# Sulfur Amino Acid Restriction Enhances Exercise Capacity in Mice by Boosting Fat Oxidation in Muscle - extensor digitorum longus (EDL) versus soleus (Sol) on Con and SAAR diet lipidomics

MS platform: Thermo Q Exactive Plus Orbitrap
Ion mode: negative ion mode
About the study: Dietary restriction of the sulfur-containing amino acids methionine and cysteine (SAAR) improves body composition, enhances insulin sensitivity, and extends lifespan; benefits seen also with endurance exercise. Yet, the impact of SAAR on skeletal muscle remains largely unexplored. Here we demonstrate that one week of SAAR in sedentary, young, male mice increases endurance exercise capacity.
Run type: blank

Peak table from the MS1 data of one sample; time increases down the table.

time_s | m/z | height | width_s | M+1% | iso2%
337 | 225.846 | 2.0e4 | 9 | - | -
341 | 329.849 | 3.3e4 | 62 | - | -
342 | 299.829 | 5.7e4 | 53 | - | -
342 | 267.847 | 3.2e4 | 53 | - | -
342 | 373.992 | 2.8e4 | 40 | - | -
342 | 231.879 | 2.2e4 | 15 | - | -
342 | 277.973 | 1.7e4 | 15 | - | -
344 | 301.826 | 5.4e4 | 59 | - | -
344 | 273.832 | 4.2e4 | 56 | - | -
344 | 255.951 | 2.4e4 | 9 | - | -
344 | 266.850 | 2.3e4 | 18 | - | -
344 | 303.823 | 1.8e4 | 12 | - | -
345 | 361.223 | 2.4e4 | 27 | - | -
345 | 372.933 | 1.7e4 | 12 | - | -
347 | 305.900 | 1.9e4 | 24 | - | -
347 | 377.218 | 1.7e4 | 8 | - | -
348 | 446.213 | 1.8e4 | 16 | - | -
350 | 319.827 | 2.7e4 | 65 | - | -
350 | 331.846 | 2.4e4 | 49 | - | -
350 | 231.160 | 1.5e4 | 12 | - | -
351 | 449.240 | 2.0e4 | 16 | - | -
351 | 461.205 | 1.7e4 | 20 | - | -
353 | 477.199 | 3.5e4 | 19 | - | -
354 | 504.255 | 1.6e4 | 12 | - | -
356 | 299.006 | 4.9e4 | 35 | - | -
356 | 245.984 | 1.9e4 | 12 | - | -
356 | 218.806 | 1.7e4 | 27 | - | -
356 | 439.234 | 1.6e4 | 10 | - | -
357 | 601.287 | 2.0e4 | 7 | - | -
359 | 367.177 | 2.3e4 | 32 | - | -
359 | 389.219 | 2.3e4 | 24 | - | -
359 | 487.219 | 2.2e4 | 36 | - | -
359 | 587.271 | 1.9e4 | 7 | - | -
359 | 463.219 | 1.7e4 | 15 | - | -
359 | 228.132 | 1.5e4 | 10 | - | -
360 | 531.246 | 2.3e4 | 46 | - | -
360 | 383.170 | 1.9e4 | 44 | - | -
360 | 432.232 | 1.7e4 | 10 | - | -
360 | 303.182 | 1.6e4 | 6 | - | -
361 | 257.688 | 3.2e4 | 94 | - | -
361 | 453.190 | 2.9e4 | 35 | - | -
361 | 279.857 | 2.6e4 | 59 | - | -
361 | 203.799 | 2.5e4 | 56 | - | -
361 | 421.187 | 2.0e4 | 12 | - | -
361 | 561.257 | 1.8e4 | 6 | - | -
363 | 485.240 | 3.3e4 | 80 | - | -
363 | 476.259 | 2.6e4 | 28 | - | -
363 | 435.260 | 2.3e4 | 9 | - | -
363 | 343.140 | 2.1e4 | 37 | - | -
363 | 511.232 | 2.1e4 | 10 | - | -
364 | 324.180 | 3.8e4 | 13 | - | -
364 | 249.113 | 3.7e4 | 88 | - | -
364 | 419.266 | 3.0e4 | 22 | - | -
364 | 605.282 | 3.0e4 | 40 | - | -
364 | 264.159 | 2.5e4 | 12 | - | -
364 | 375.203 | 2.2e4 | 15 | - | -
364 | 309.135 | 2.1e4 | 29 | - | -
364 | 490.239 | 1.8e4 | 19 | - | -
366 | 357.881 | 5.0e4 | 74 | - | -
366 | 619.298 | 2.5e4 | 58 | - | -
366 | 412.161 | 2.4e4 | 33 | - | -
366 | 495.238 | 2.0e4 | 15 | - | -
367 | 280.983 | 4.3e4 | 50 | - | -
367 | 407.012 | 3.0e4 | 12 | - | -
367 | 532.286 | 2.3e4 | 35 | - | -
367 | 571.276 | 2.3e4 | 34 | - | -
367 | 465.190 | 2.0e4 | 24 | - | -
369 | 359.878 | 3.8e4 | 99 | - | -
369 | 547.313 | 2.8e4 | 78 | - | -
369 | 425.219 | 2.3e4 | 44 | - | -
369 | 555.281 | 2.1e4 | 35 | - | -
369 | 237.077 | 1.8e4 | 27 | - | -
370 | 513.271 | 4.2e4 | 72 | - | -
370 | 505.267 | 3.6e4 | 64 | - | -
370 | 313.145 | 2.6e4 | 10 | - | -
370 | 575.273 | 2.5e4 | 59 | - | -
370 | 663.325 | 2.5e4 | 43 | - | -
370 | 225.077 | 2.0e4 | 16 | - | -
370 | 601.286 | 2.0e4 | 18 | - | -
370 | 550.295 | 1.9e4 | 12 | - | -
370 | 339.869 | 1.7e4 | 15 | - | -
372 | 341.830 | 3.7e4 | 80 | - | -
372 | 257.949 | 2.8e4 | 40 | - | -
372 | 603.340 | 2.4e4 | 69 | - | -
372 | 263.129 | 1.7e4 | 12 | - | -
373 | 545.297 | 4.3e4 | 90 | - | -
373 | 255.954 | 3.2e4 | 26 | - | -
373 | 507.245 | 2.9e4 | 25 | - | -
373 | 257.953 | 2.9e4 | 26 | - | -
373 | 343.827 | 2.6e4 | 61 | - | -
373 | 534.301 | 2.1e4 | 12 | - | -
373 | 439.234 | 2.0e4 | 16 | - | -
373 | 635.330 | 2.0e4 | 34 | - | -
373 | 705.301 | 1.9e4 | 12 | - | -
373 | 497.238 | 1.6e4 | 16 | - | -
375 | 222.842 | 6.3e4 | 157 | - | -
375 | 577.288 | 3.9e4 | 56 | - | -
375 | 563.308 | 2.2e4 | 55 | - | -
375 | 527.249 | 2.1e4 | 22 | - | -
376 | 245.176 | 2.2e4 | 34 | - | -
